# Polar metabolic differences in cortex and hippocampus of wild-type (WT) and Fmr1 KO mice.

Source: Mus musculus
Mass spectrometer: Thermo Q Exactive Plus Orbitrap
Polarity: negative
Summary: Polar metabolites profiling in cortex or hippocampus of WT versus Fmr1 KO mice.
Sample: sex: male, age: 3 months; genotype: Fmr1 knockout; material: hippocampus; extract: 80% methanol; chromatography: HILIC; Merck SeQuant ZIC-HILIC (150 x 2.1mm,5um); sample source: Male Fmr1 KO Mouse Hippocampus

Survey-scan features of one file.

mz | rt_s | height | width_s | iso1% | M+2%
227.105 | 2 | 7.3e4 | 3 | - | -
224.094 | 2 | 7.2e4 | 3 | - | -
278.116 | 2 | 3.8e4 | 3 | - | -
243.100 | 2 | 6.7e4 | 4 | - | -
242.104 | 2 | 4.8e4 | 5 | - | -
241.084 | 2 | 4.8e4 | 5 | - | -
251.105 | 2 | 4.5e4 | 5 | - | -
222.078 | 4 | 4.4e4 | 4 | - | -
185.046 | 11 | 3.2e4 | 6 | - | -
82.028 | 12 | 2.1e5 | 7 | - | -
123.055 | 12 | 1.9e5 | 16 | - | -
138.066 | 12 | 9.4e4 | 18 | - | -
134.046 | 12 | 6.0e4 | 25 | - | -
136.050 | 14 | 1.8e5 | 9 | - | -
88.039 | 21 | 2.0e5 | 23 | - | -
142.040 | 21 | 4.1e4 | 22 | - | -
172.051 | 21 | 3.4e4 | 7 | - | -
118.040 | 23 | 2.4e5 | 13 | - | -
148.051 | 23 | 2.1e5 | 20 | - | -
165.077 | 23 | 6.1e4 | 45 | - | -
155.035 | 23 | 4.7e4 | 6 | - | -
188.057 | 23 | 4.6e4 | 9 | - | -
214.073 | 23 | 4.4e4 | 19 | - | -
169.051 | 23 | 4.3e4 | 16 | - | -
178.061 | 23 | 3.7e4 | 39 | - | -
145.086 | 27 | 3.6e4 | 9 | - | -
82.028 | 30 | 2.7e5 | 19 | - | -
82.040 | 30 | 1.8e5 | 15 | - | -
110.035 | 30 | 1.2e5 | 37 | - | -
95.024 | 30 | 1.1e5 | 28 | - | -
135.066 | 30 | 7.0e4 | 9 | - | -
237.089 | 30 | 4.4e4 | 4 | - | -
200.057 | 30 | 4.1e4 | 41 | - | -
151.061 | 30 | 3.9e4 | 26 | - | -
242.104 | 30 | 3.7e4 | 6 | - | -
143.035 | 30 | 3.7e4 | 12 | - | -
110.023 | 30 | 3.7e4 | 45 | - | -
205.072 | 30 | 3.5e4 | 10 | - | -
98.035 | 30 | 3.3e4 | 31 | - | -
137.939 | 31 | 4.0e4 | 41 | - | -
